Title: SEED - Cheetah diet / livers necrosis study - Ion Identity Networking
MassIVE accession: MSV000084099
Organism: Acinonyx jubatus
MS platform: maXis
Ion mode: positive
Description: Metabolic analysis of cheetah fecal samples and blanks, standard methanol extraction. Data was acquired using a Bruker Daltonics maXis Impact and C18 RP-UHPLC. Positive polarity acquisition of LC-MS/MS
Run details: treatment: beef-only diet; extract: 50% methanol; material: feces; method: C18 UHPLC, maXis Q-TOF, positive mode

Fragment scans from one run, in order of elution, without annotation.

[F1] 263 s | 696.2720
- main peaks, over 20%: 696.2720
- other peaks, up to 20%: 681.3173; 680.3044; 576.2274; 555.2927; 536.2260; 535.2256; 534.2208; 519.2565; 518.2554; 517.2170; 516.2139; 500.2391; 301.1561; 148.0040

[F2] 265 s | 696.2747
- main peaks, over 20%: 696.2728; 534.2255; 497.0807; 423.0858
- other peaks, up to 20%: 557.1036; 539.0874; 535.2249; 523.1232; 518.2556; 446.2224; 441.0890; 437.7239; 437.2188; 261.0287; 187.0592; 145.0496; 127.0399; 109.0297

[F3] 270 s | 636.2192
- main peaks, over 20%: 539.2610; 538.2483; 520.2418; 271.0598
- other peaks, up to 20%: 556.2633; 552.2228; 540.2540; 536.2351; 526.2639; 521.2482; 518.2161; 517.1943; 504.2795; 503.2276; 502.2259; 464.2873; 431.1802; 180.1026

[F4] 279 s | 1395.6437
- main peaks, over 20%: 289.0924; 229.0715; 169.0496
- other peaks, up to 20%: 698.2868; 457.3693; 440.3567; 439.3583; 421.3479; 290.0962; 230.0738; 211.0596; 187.0608; 170.0547; 163.0595; 145.0495; 141.0181; 127.0397; 103.0405

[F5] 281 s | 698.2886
- main peaks, over 20%: 698.2877; 357.2798; 287.0922
- other peaks, up to 20%: 575.2576; 536.2413; 465.2333; 447.2392; 410.1737; 374.2762; 358.2849; 355.2645; 343.1581; 339.2754; 301.1620; 288.0939; 195.1422; 163.0600; 145.0491

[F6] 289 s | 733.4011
- main peaks, over 20%: 373.2747; 356.2675; 355.2635
- other peaks, up to 20%: 731.3697; 730.3707; 609.2900; 391.2849; 387.2128; 375.2777; 374.2773; 357.2687; 353.2450; 337.2540; 245.1551; 163.0639; 149.1320; 145.0518; 141.1029

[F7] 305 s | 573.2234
- main peaks, over 20%: 449.1458; 448.1390; 283.0614; 166.0862
- other peaks, up to 20%: 536.2392; 451.1506; 450.1486; 430.1326; 301.1582; 284.0634; 167.0922; 164.9207

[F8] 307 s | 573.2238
- main peaks, over 20%: 449.1455; 448.1386; 166.0862
- other peaks, up to 20%: 571.2457; 538.2499; 518.3278; 493.1910; 451.1405; 450.1485; 430.1313; 337.2520; 291.1721; 284.0630; 283.0598; 180.1059; 164.9245; 95.0848

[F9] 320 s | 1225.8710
- main peaks, over 20%: 817.5828; 374.2781; 373.2747; 355.2643
- other peaks, up to 20%: 819.5892; 818.5862; 800.5765; 799.5721; 781.5615; 392.2886; 391.2851; 375.2809; 356.2677

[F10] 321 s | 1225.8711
- main peaks, over 20%: 817.5823; 374.2779; 373.2745; 355.2642
- other peaks, up to 20%: 819.5899; 818.5862; 800.5752; 799.5719; 781.5601; 391.2849; 375.2804; 356.2677

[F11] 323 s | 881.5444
- main peaks, over 20%: 373.2745; 357.2788; 356.2673; 355.2644
- other peaks, up to 20%: 391.2847; 375.2869; 374.2766; 358.2821; 339.2696; 337.2524

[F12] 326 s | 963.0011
- main peaks, over 20%: 507.1282; 423.3570
- other peaks, up to 20%: 442.3652; 441.3788

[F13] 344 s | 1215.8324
- main peaks, over 20%: 824.5435; 823.5408
- other peaks, up to 20%: 1215.8359; 826.5500; 825.5482

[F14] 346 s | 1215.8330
- main peaks, over 20%: 824.5412; 823.5369; 822.5293; 821.5235
- other peaks, up to 20%: 827.5350; 826.5385; 825.5410; 820.5098; 819.5087; 435.2494

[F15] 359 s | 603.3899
- main peaks, over 20%: 427.3564; 166.0928; 165.0915
- other peaks, up to 20%: 577.3370; 559.3286; 428.3605; 371.2924; 219.1391; 205.1212; 177.0958; 175.0756; 151.0766

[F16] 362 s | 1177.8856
- main peaks, over 20%: 358.2828; 357.2790
- other peaks, up to 20%: 376.2926; 375.2895; 359.2870; 339.2672

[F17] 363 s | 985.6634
- main peaks, over 20%: 593.3677; 417.3381; 400.3306; 399.3257; 381.3177
- other peaks, up to 20%: 596.3743; 595.3732; 594.3737; 418.3393; 401.3288; 383.3233; 382.3193; 363.2942; 357.2888; 229.1565; 215.1435; 205.1953

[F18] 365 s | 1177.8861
- main peaks, over 20%: 375.2900; 358.2830; 357.2797
- other peaks, up to 20%: 787.5995; 786.5963; 785.5925; 767.5820; 393.3002; 376.2935; 359.2860; 339.2693

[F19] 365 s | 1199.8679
- main peaks, over 20%: 807.5742; 416.2863; 415.2827
- other peaks, up to 20%: 809.5804; 808.5780; 434.2970; 433.2932; 417.2898

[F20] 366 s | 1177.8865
- main peaks, over 20%: 785.5931; 375.2900; 358.2831; 357.2798
- other peaks, up to 20%: 787.5997; 786.5965; 768.5858; 767.5825; 393.3005; 376.2935; 359.2863; 340.2727; 339.2693

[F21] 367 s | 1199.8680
- main peaks, over 20%: 416.2866; 415.2829
- other peaks, up to 20%: 809.5813; 808.5781; 807.5750; 434.2970; 433.2935; 417.2890; 413.2672

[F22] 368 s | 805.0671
- main peaks, over 20%: 415.2825; 413.2667; 357.2791
- other peaks, up to 20%: 608.9202; 608.4196; 434.2965; 433.2928; 417.2890; 416.2857; 414.2704; 358.2833

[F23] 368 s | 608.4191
- main peaks, over 20%: 449.2584; 447.2432; 431.2476; 429.2318; 358.2828; 357.2798
- other peaks, up to 20%: 467.2701; 465.2556; 450.2589; 448.2438; 432.2487; 430.2338; 413.2371; 411.2667; 355.2640; 339.2661; 275.2021; 221.1531

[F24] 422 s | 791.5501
- main peaks, over 20%: 791.5479; 452.2768; 451.2722; 433.2643; 415.2541
- other peaks, up to 20%: 773.5299; 434.2647; 416.2551; 397.2361

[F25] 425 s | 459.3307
- main peaks, over 20%: 459.3294; 457.3251
- other peaks, up to 20%: 121.1000

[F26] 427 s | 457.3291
- main peaks, over 20%: 457.3290
- other peaks, up to 20%: 455.3185; 399.3291; 165.0951

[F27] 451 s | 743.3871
- main peaks, over 20%: 743.3837
- other peaks, up to 20%: 149.0471

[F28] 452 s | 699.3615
- main peaks, over 20%: 699.3585
- other peaks, up to 20%: 311.2940

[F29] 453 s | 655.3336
- main peaks, over 20%: 655.3346

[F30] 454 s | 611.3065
- main peaks, over 20%: 611.3058
- other peaks, up to 20%: 283.2629; 200.9533; 149.0470; 147.0466

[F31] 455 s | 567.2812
- main peaks, over 20%: 567.2813

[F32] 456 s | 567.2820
- main peaks, over 20%: 567.2802
- other peaks, up to 20%: 567.2073

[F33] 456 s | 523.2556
- main peaks, over 20%: 523.2545
- other peaks, up to 20%: 523.6210; 523.5934; 522.5961

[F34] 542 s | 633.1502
- main peaks, over 20%: 633.1501
- other peaks, up to 20%: 361.0305; 358.0716; 357.0700; 356.0747; 355.0692; 311.2959; 301.0591; 300.0596; 299.0553; 286.0114; 285.0111; 283.2647; 283.0503; 281.0552; 225.0607; 224.0649; 223.0652

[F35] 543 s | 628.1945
- main peaks, over 20%: 357.0681; 356.0705; 355.0699; 299.0621; 285.0112; 281.0511; 225.0449; 223.0643
- other peaks, up to 20%: 429.0871; 372.1015; 371.1014; 359.0302; 341.0179; 300.0626; 286.0105; 266.9995; 224.0634; 149.0453

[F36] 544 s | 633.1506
- main peaks, over 20%: 633.1487
- other peaks, up to 20%: 361.0253; 358.0712; 357.0690; 356.0692; 355.0671; 311.2991; 301.0602; 299.0591; 287.0063; 285.0104; 283.2662; 268.9984; 266.9986; 226.0579; 225.0580; 224.0670; 223.0640

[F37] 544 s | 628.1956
- main peaks, over 20%: 359.0286; 356.0698; 355.0718; 299.0618; 285.0093; 281.0524; 223.0637
- other peaks, up to 20%: 429.0894; 373.1012; 371.0977; 357.0689; 341.0223; 300.0656; 267.0007; 225.0445; 224.0665; 149.0458; 73.0477

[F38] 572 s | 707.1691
- main peaks, over 20%: 707.1691
- other peaks, up to 20%: 373.1052; 361.0255; 359.0285; 358.0684; 357.0675; 356.0705; 355.0681; 301.0613; 300.0645; 299.0644; 287.0085; 285.0119; 281.0517; 225.0620; 224.0647; 223.0651; 73.0474

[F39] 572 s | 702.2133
- main peaks, over 20%: 429.0870; 371.1020; 359.0300; 356.0727; 355.0706; 299.0637; 285.0103; 223.0641
- other peaks, up to 20%: 360.0273; 357.0676; 341.0164; 300.0659; 297.0824; 281.0512; 266.9998; 225.0442; 224.0650; 167.0553

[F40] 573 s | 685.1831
- main peaks, over 20%: 429.0917; 371.0978; 360.0276; 359.0273; 357.0653; 356.0672; 355.0702; 341.0175; 299.0613; 285.0116; 223.0642
- other peaks, up to 20%: 430.0848; 361.0239; 342.0175; 281.0536; 225.0471; 149.0456; 73.0465

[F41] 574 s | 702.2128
- main peaks, over 20%: 429.0876; 371.1021; 359.0287; 357.0683; 356.0710; 355.0706; 341.0194; 299.0636; 285.0099; 223.0633
- other peaks, up to 20%: 430.0871; 361.0332; 360.0295; 300.0654; 281.0512; 267.0010; 225.0444; 167.0544

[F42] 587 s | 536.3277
- main peaks, over 20%: 499.2723; 365.1671; 309.1061; 282.2794; 253.0434
- other peaks, up to 20%: 500.2802; 426.7953; 422.2313; 421.2291; 366.1684; 365.1243; 310.1067; 299.3081; 283.2828; 281.2952; 271.0554; 254.0492; 109.0990

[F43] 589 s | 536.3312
- main peaks, over 20%: 499.2724; 365.1684; 309.1094; 299.3036; 282.2797; 253.0439
- other peaks, up to 20%: 471.7930; 422.2389; 421.2295; 383.1704; 366.1707; 318.7952; 310.1071; 300.3108; 283.2822; 281.2952; 256.2677; 147.1208

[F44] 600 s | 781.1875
- main peaks, over 20%: 781.1870
- other peaks, up to 20%: 373.0984; 372.1022; 371.0994; 361.0244; 360.0310; 359.0316; 358.0673; 357.0685; 356.0722; 355.0700; 341.0173; 300.0619; 299.0604; 285.0079; 281.0526; 223.0635; 149.0447

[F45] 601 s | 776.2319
- main peaks, over 20%: 371.1015; 359.0281; 356.0724; 355.0710; 299.0622; 285.0108; 281.0503; 223.0630
- other peaks, up to 20%: 430.0868; 429.0894; 372.1016; 360.0319; 357.0655; 341.0194; 300.0618; 297.0838; 267.0017; 225.0431

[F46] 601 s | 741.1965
- main peaks, over 20%: 415.0381; 359.0284; 355.0721; 341.0203; 301.0616; 300.0628; 299.0616; 281.0539; 239.0936; 225.0435; 167.0555; 149.0457
- other peaks, up to 20%: 416.0405; 361.0271; 360.0322; 282.0525; 221.0864; 147.0650

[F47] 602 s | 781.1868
- main peaks, over 20%: 781.1875
- other peaks, up to 20%: 431.0805; 373.0955; 371.0981; 361.0306; 360.0290; 359.0302; 357.0677; 356.0708; 355.0713; 301.0631; 300.0619; 299.0630; 297.0837; 287.0067; 285.0101; 281.0528; 223.0642

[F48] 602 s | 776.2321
- main peaks, over 20%: 429.0898; 371.1033; 359.0296; 357.0678; 356.0716; 355.0709; 341.0197; 299.0627; 281.0509; 223.0640
- other peaks, up to 20%: 372.1034; 361.0296; 360.0298; 300.0631; 297.0828; 285.0127; 225.0436; 73.0485

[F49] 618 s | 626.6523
- main peaks, over 20%: 624.0344; 623.0320
- other peaks, up to 20%: 625.0301; 559.0216; 542.0165; 541.0074; 540.0045; 478.9916; 477.9984; 476.9954; 456.9952; 413.9803; 393.9721; 351.9526; 332.9537; 299.0637; 204.9766; 190.9038

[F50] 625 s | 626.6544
- main peaks, over 20%: 624.0330; 623.0306
- other peaks, up to 20%: 625.0373; 622.0259; 560.0221; 559.0170; 543.0060; 542.0114; 541.0107; 540.0050; 479.0007; 477.9874; 476.9900; 394.9782; 356.0723; 355.0662; 331.9554; 190.9001

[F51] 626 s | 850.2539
- main peaks, over 20%: 371.1003; 359.0298; 356.0715; 355.0703; 299.0629
- other peaks, up to 20%: 445.1193; 430.0907; 429.0892; 373.0962; 372.1028; 360.0332; 358.0724; 357.0692; 341.0156; 297.0829; 285.0100; 281.0533; 223.0648

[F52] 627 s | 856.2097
- main peaks, over 20%: 856.2062; 357.0680; 356.0714; 355.0692
- other peaks, up to 20%: 431.0853; 430.0892; 373.0970; 372.1030; 371.1047; 361.0307; 360.0252; 358.0704; 301.0580; 299.0641; 281.0524; 224.0628; 223.0626; 190.9029

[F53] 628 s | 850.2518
- main peaks, over 20%: 429.0889; 371.1006; 359.0285; 357.0693; 356.0706; 355.0709; 299.0627; 223.0645
- other peaks, up to 20%: 445.1186; 430.0911; 373.0935; 372.1014; 360.0303; 341.0190; 300.0627; 297.0826; 285.0105; 281.0518

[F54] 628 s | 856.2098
- main peaks, over 20%: 856.2083; 357.0672; 356.0725; 355.0699
- other peaks, up to 20%: 431.0830; 429.0877; 373.1020; 371.0992; 361.0278; 359.0642; 359.0258; 358.0694; 301.0603; 299.0611; 286.0129; 283.0522; 225.0499; 223.0658

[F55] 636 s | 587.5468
- main peaks, over 20%: 587.5453
- other peaks, up to 20%: 585.4725; 558.0149; 421.2371; 80.9497

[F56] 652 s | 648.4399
- main peaks, over 20%: 648.4395
- other peaks, up to 20%: 645.4763; 621.4272

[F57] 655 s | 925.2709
- main peaks, over 20%: 922.0118; 429.0883; 371.1012; 359.0292; 357.0717; 356.0709; 355.0699; 299.0643
- other peaks, up to 20%: 445.1230; 431.0878; 430.0901; 373.0955; 372.1013; 341.0173; 297.0870; 285.0089; 281.0539; 223.0654

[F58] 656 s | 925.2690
- main peaks, over 20%: 429.0894; 371.1006; 359.0288; 356.0731; 355.0705; 299.0630
- other peaks, up to 20%: 922.0040; 445.1218; 430.0896; 372.1024; 360.0300; 357.0694; 341.0206; 297.0815; 285.0099; 281.0514; 267.0011; 223.0642

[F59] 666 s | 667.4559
- main peaks, over 20%: 667.4550; 311.2961
- other peaks, up to 20%: 665.5655; 409.2704; 312.2953

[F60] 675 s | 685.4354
- main peaks, over 20%: 685.4350
- other peaks, up to 20%: 683.5137
